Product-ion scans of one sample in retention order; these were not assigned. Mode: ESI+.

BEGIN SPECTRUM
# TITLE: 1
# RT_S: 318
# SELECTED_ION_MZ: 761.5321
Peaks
104.1079(3),163.1152(10),184.0730(40),185.0753(17)
219.1745(63),444.2416(6),526.2935(4),540.4938(3)
632.3243(50),664.4766(32),688.3942(47),702.5577(20)
702.5837(8),703.5673(100),703.6069(10),723.5324(18)
723.5588(8),731.5129(10),744.4605(34),761.5285(39)
END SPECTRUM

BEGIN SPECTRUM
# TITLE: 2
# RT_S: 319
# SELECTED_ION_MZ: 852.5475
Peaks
313.2703(1),575.4240(1),575.5003(100),835.5235(15)
852.5552(20)
END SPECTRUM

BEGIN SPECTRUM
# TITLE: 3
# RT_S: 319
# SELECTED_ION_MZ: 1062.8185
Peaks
184.0703(7),429.3729(1),540.4743(5),664.4445(2)
664.4668(9),701.5518(49),712.5216(1),712.5490(1)
723.4885(1),723.5390(45),724.5499(1),804.0750(4)
826.0130(1),1062.8119(100)
END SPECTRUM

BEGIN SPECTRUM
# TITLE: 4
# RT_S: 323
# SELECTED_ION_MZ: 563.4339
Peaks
59.0647(23),119.0281(3),167.0769(4),173.0789(25)
247.1772(5),270.9139(1),401.3484(10),415.3452(14)
431.3638(5),443.3577(3),445.1404(2),466.3873(5)
483.4052(5),548.3881(7),563.4340(100)
END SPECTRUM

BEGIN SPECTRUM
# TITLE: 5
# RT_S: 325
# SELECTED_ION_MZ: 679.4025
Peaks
59.0629(9),184.0732(8),184.0865(2),185.0801(6)
621.3373(5),621.3637(1),679.3932(100)
END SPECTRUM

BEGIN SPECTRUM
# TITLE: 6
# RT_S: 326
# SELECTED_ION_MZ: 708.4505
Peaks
88.0771(1),88.1135(16),184.0725(1),280.2557(1)
280.2994(1),488.4661(2),506.4741(1),524.5034(1)
567.4285(1),567.4840(1),621.3359(9),621.3707(4)
649.4813(1),649.5245(1),678.9877(1),691.5545(1)
704.5110(1),704.5381(1),708.4407(100)
END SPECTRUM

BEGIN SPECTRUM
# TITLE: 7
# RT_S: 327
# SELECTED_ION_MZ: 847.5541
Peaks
163.1100(2),203.1346(2),205.1617(3),219.1730(19)
219.1958(2),334.1762(2),417.2182(2),468.2138(5)
524.2732(2),524.2883(1),552.3239(2),552.3455(15)
552.3683(3),575.2651(4),580.3391(3),630.3191(5)
631.3280(4),687.3923(5),718.4063(3),728.4771(2)
743.4507(2),770.5027(17),774.4565(4),787.5275(40)
798.4769(1),803.5377(1),811.6072(1),847.5551(100)
END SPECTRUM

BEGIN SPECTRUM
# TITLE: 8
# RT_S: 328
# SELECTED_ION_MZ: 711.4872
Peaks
59.0631(3),184.0728(4),488.4799(3),506.4882(2)
528.4698(74),652.4639(100)
END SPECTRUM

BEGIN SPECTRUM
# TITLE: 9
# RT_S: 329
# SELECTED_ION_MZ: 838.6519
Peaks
167.0699(2),184.0734(5),431.3497(100),780.5502(34)
821.6191(2)
END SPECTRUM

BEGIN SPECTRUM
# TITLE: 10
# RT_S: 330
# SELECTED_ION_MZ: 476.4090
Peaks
133.0902(11),137.0612(3),165.0924(1),167.0701(7)
191.1055(3),193.0821(1),207.1141(5),413.3317(13)
431.3479(100),459.2664(11),459.2844(14)
END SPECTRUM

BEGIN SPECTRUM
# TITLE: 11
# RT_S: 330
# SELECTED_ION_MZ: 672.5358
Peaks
119.0841(12),120.0865(7),121.0913(2),224.2314(3)
236.2354(42),252.2620(1),264.2670(29),282.2750(7)
449.2980(3),462.4570(3),474.4629(26),476.4866(3)
492.4707(65),535.3606(3),547.0225(6),654.4764(5)
654.5264(100),655.4429(82),672.5403(47)
END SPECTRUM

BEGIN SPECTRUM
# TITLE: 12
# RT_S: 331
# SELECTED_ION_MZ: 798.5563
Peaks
149.0224(3),167.0281(1),184.0732(14),261.1472(2)
352.3510(1),391.2806(10),431.3567(1),798.5554(100)
END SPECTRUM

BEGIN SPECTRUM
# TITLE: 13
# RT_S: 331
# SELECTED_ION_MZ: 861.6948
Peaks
184.0726(28),186.0838(4),219.1817(13),413.2393(6)
413.2577(46),413.2800(12),414.2674(100),415.2038(57)
415.2703(46),417.4462(12),431.3536(6),470.3649(10)
471.3488(10),601.4947(15),601.5189(62),601.5475(7)
774.5615(56),774.5930(8),801.4982(54),817.5491(13)
843.5938(9),843.6143(4),861.6950(7)
END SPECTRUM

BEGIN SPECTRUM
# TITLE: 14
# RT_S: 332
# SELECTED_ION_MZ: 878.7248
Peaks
184.0712(2),431.3504(19),432.3576(4),601.5151(100)
861.5386(15),861.6229(1),878.7152(1)
END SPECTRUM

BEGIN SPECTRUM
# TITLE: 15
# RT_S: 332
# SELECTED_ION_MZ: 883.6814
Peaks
104.1091(3),184.0725(7),187.0380(7),203.0452(3)
419.3356(2),431.3568(11),437.1798(13),453.3321(58)
469.3508(8),469.3768(6),601.5041(32),689.5571(26)
689.5816(2),711.5574(7),763.4836(32),780.5532(3)
782.5438(3),782.5652(8),852.4815(8),883.6693(100)
END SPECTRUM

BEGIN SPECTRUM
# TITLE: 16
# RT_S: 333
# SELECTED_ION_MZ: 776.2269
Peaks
147.0648(1),149.0448(1),184.0724(3),207.0318(1)
221.0837(1),223.0624(7),225.0412(1),266.9977(5)
268.9772(1),281.0497(16),285.0069(2),297.0815(7)
299.0622(4),315.0952(1),341.0170(15),355.0688(49)
359.0282(3),371.1001(49),389.1095(3),415.0337(3)
429.0858(25),445.1169(28),503.1046(17),519.1361(6)
725.1670(1),730.5407(1),741.1895(18),776.2273(100)
END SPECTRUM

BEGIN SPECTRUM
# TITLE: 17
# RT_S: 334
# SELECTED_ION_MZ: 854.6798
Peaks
113.1325(2),149.0227(16),167.0338(6),184.0718(1)
261.1469(5),279.1587(8),391.2822(100),408.3080(3)
429.3698(35),447.3516(2),447.3838(3),464.4026(1)
810.4819(2),854.6683(5)
END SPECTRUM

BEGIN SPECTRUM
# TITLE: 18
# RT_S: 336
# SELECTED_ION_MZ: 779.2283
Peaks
184.0733(7),223.0632(5),281.0514(7),282.0486(6)
283.0478(5),341.0168(4),343.0168(4),355.0680(10)
356.0675(20),357.0651(15),358.0656(7),371.0997(11)
372.1023(12),373.0974(15),374.0949(10),429.0840(5)
430.0911(7),431.0899(5),432.0884(7),446.1176(7)
447.1144(7),448.1126(9),505.1018(6),506.1035(9)
730.5288(4),744.1862(12),752.5181(6),779.2262(100)
END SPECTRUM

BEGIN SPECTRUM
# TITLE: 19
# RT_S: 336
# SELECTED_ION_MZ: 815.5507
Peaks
184.0687(1),184.0760(2),219.1738(40),233.1898(18)
284.2911(1),362.1721(3),369.2267(1),389.1928(2)
413.2805(1),517.2948(1),580.3227(1),599.4921(3)
599.5245(3),613.4972(1),626.5228(5),632.4712(1)
752.5172(1),753.5002(2),757.5509(1),771.5203(1)
780.5067(1),784.5237(2),798.5327(16),815.5552(100)
END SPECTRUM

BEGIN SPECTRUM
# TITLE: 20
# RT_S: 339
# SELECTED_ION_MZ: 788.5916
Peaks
184.0724(19),602.5028(2),603.5167(2),605.5308(2)
647.4885(2),730.5349(100),753.5415(1),754.5325(1)
771.5121(2)
END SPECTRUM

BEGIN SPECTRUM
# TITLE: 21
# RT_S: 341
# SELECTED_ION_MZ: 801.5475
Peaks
203.1427(5),219.1738(100),566.3556(2),616.3342(1)
672.3963(2),728.4590(7),784.5209(35),798.9735(2)
801.5459(60)
END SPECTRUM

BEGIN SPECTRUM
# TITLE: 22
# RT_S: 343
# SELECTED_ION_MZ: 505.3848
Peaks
139.0757(39),151.0728(7),165.0894(21),167.0679(100)
203.1018(87),238.1161(51),326.3089(50),409.3522(22)
427.3463(97),427.3663(23),445.3722(12),487.3733(37)
END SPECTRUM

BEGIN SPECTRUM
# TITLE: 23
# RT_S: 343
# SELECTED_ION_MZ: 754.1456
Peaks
80.0185(3),124.9986(7),184.0731(100)
END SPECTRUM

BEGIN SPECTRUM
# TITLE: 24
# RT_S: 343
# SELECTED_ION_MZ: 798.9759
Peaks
124.9964(2),149.0267(19),167.0364(7),184.0738(45)
261.1491(1),279.1530(12),391.2843(100),483.3590(5)
507.3758(7),575.4949(16),682.4948(13),763.6192(10)
780.5532(16)
END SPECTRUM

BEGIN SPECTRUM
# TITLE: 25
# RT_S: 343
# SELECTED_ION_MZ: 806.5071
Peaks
184.0722(34),185.0799(1),219.1684(1),220.1767(3)
221.1756(1),222.1793(2),241.1566(1),370.1728(2)
588.3302(4),806.5067(100)
END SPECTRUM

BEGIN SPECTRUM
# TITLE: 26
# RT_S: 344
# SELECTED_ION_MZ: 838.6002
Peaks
184.0703(19),502.3351(4),577.5366(2),578.5214(9)
602.5095(2),655.4183(1),730.5180(2),778.5033(1)
778.5328(5),780.5485(100),830.5541(3),838.5994(23)
END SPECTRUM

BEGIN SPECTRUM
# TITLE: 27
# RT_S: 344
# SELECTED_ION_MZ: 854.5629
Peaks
184.0726(13),577.5155(87),794.4876(3),837.5412(10)
854.5578(100)
END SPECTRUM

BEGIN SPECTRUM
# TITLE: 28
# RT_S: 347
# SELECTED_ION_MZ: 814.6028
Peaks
184.0728(15),755.4584(1),756.5490(100),814.5994(20)
END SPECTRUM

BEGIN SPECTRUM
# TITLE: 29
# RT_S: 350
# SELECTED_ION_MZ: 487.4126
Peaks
57.0714(9),81.0710(5),111.1220(6),135.0788(5)
151.0772(6),165.0916(58),175.0679(5),175.0819(4)
175.1146(11),177.0889(8),179.0671(18),189.0902(10)
191.1057(35),203.1052(48),205.1206(8),217.1254(8)
231.1460(27),263.1703(9),277.2394(4),399.3268(4)
427.3538(100),429.3767(6),445.3551(8),445.3715(22)
487.4143(89)
END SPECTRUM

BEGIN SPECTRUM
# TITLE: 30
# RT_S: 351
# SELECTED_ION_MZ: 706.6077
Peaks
86.0973(2),125.0000(3),184.0734(100),185.0760(42)
186.0775(34),187.0807(5),688.5715(4)
END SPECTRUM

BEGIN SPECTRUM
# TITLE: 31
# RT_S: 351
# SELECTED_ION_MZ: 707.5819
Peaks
86.0977(2),125.0001(3),184.0727(100),185.0755(35)
186.0775(34),187.0809(8),704.5693(2),705.3002(3)
END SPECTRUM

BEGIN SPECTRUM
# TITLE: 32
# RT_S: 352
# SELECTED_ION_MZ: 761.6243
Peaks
184.0732(29),703.5730(100)
END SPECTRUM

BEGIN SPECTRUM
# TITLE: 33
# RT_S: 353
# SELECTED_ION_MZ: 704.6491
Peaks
86.0982(3),125.0003(7),166.0626(1),184.0736(100)
184.9613(1),185.0762(43),686.5638(11),702.3080(7)
END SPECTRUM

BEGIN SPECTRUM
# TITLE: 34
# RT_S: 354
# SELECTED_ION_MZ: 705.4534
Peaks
86.0978(2),125.0001(4),184.0734(100),185.0763(26)
186.0775(8),686.5660(2),687.5647(2),703.3158(1)
END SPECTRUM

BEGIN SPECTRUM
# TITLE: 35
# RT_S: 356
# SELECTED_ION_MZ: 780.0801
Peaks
124.9933(2),184.0743(100),185.0767(12),186.0704(4)
186.0818(2),366.1789(3),505.3756(4),596.4995(9)
744.5569(6),756.5370(10),756.5720(10),757.5533(32)
757.5944(5),758.5286(6),758.5555(17),758.5882(11)
759.5409(5),759.5776(8),760.5872(5),768.5678(2)
776.5703(2)
END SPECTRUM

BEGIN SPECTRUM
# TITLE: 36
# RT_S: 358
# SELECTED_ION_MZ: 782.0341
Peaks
125.0020(2),184.0733(100),185.0771(7),502.3467(3)
520.3323(1),598.4785(2),778.5190(3),780.0389(6)
END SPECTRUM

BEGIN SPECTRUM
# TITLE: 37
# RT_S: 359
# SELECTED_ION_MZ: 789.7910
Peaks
184.0737(77),185.0773(12),186.0717(4),504.3257(6)
600.4903(11),600.5164(11),603.5244(7),604.5368(81)
606.5082(23),648.5062(100),729.5657(5),730.5038(24)
730.5950(16),731.5969(42),751.5585(9),751.5754(6)
776.5804(5),777.5858(13),778.5872(18),780.5466(5)
780.5798(4),781.5482(6),782.5442(11),782.5778(8)
783.5451(4),783.5789(8),784.5615(6),785.5984(6)
END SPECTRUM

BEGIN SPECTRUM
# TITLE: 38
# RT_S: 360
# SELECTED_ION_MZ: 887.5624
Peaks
184.0724(5),266.9684(1),266.9903(2),341.3087(5)
520.2620(2),603.5206(13),603.5325(2),627.5314(100)
627.5740(1),758.4468(1),761.4523(4),801.5182(2)
805.5326(10),805.5656(6),827.5450(46),887.5561(59)
END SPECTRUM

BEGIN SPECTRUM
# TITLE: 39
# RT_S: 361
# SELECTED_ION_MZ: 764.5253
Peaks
184.0730(10),203.1789(1),269.2252(1),337.2745(7)
579.5329(7),621.5160(1),623.5002(89),706.5406(1)
764.5315(100)
END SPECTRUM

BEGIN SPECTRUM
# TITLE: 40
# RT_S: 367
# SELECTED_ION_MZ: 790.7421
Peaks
184.0727(34),217.1974(1),369.3497(100),386.3773(4)
387.3581(2),404.3867(31),603.5325(1),649.5156(8)
730.1905(1),732.5472(65),756.5381(3),757.5594(2)
790.7346(2)
END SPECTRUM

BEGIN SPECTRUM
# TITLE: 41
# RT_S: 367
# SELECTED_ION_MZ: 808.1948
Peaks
86.0981(2),125.0000(5),184.0732(100),185.0760(17)
804.9703(3),806.5639(1)
END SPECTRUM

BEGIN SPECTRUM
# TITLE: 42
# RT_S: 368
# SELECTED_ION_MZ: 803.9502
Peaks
125.0027(2),184.0727(88),185.0765(7),219.1723(2)
220.1790(2),413.2595(9),496.3317(1),603.5196(1)
603.5494(2),759.5640(1),781.0341(1),782.5623(90)
783.5623(100),786.5439(2),801.0494(1)
END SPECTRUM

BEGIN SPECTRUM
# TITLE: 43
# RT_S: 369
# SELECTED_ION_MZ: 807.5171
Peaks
86.0976(2),124.9996(4),184.0732(100),185.0758(21)
804.9783(6)
END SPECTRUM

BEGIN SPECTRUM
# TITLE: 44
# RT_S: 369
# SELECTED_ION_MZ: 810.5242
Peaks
124.9990(3),184.0730(100),185.0757(28),186.0778(14)
807.5677(6),807.9731(4)
END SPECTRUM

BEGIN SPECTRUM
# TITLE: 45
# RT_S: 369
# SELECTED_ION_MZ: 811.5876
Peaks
124.9994(1),184.0720(14),185.0757(5),186.0774(3)
187.0830(1),782.5516(2),782.5742(2),791.2076(1)
806.5642(3),811.5851(100)
END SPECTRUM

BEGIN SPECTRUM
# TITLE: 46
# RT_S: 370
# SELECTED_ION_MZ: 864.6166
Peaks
184.0728(11),522.5208(1),540.5351(3),803.9445(1)
806.5627(100),864.6102(20)
END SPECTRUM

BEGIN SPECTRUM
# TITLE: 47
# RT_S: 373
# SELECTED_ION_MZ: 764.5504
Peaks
184.0737(13),186.0789(1),496.3430(1),575.5091(1)
579.5316(8),623.5004(100),758.5698(8)
END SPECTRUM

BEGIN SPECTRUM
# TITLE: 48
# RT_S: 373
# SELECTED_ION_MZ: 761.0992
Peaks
86.0974(2),125.0003(5),184.0731(100),185.0763(34)
186.0777(14),758.1292(3)
END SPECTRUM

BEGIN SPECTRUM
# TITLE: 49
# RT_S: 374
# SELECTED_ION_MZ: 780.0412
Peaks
124.9999(3),166.0614(1),184.0726(95),185.0775(8)
496.3196(2),758.5618(99),759.5667(100),760.5723(15)
END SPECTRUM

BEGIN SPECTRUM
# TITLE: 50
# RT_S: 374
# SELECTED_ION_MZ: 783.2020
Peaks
86.0973(2),124.9999(5),184.0729(100),185.0755(2)
496.3370(1),780.0557(3)
END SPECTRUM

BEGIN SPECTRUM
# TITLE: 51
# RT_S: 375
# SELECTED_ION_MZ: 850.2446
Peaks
184.0787(2),221.0900(3),223.0700(1),267.0002(10)
269.0025(1),281.0500(10),285.0077(1),297.0839(10)
299.0676(1),341.0161(18),344.9737(2),355.0707(60)
359.0186(5),371.1016(43),415.0453(2),429.0853(20)
445.1189(20),503.0821(2),503.1163(5),519.1400(5)
577.1140(3),799.2057(8),815.1829(5),815.2097(14)
850.2448(100)
END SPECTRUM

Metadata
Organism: Homo sapiens
Study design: Plasma lipidomics of patients with metabolic syndrome across several clinic visits, compared with control subjects. Pooled plasma, experiment pools and lipid standards serve as quality controls.
Material: plasma
Clinical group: control
Dataset: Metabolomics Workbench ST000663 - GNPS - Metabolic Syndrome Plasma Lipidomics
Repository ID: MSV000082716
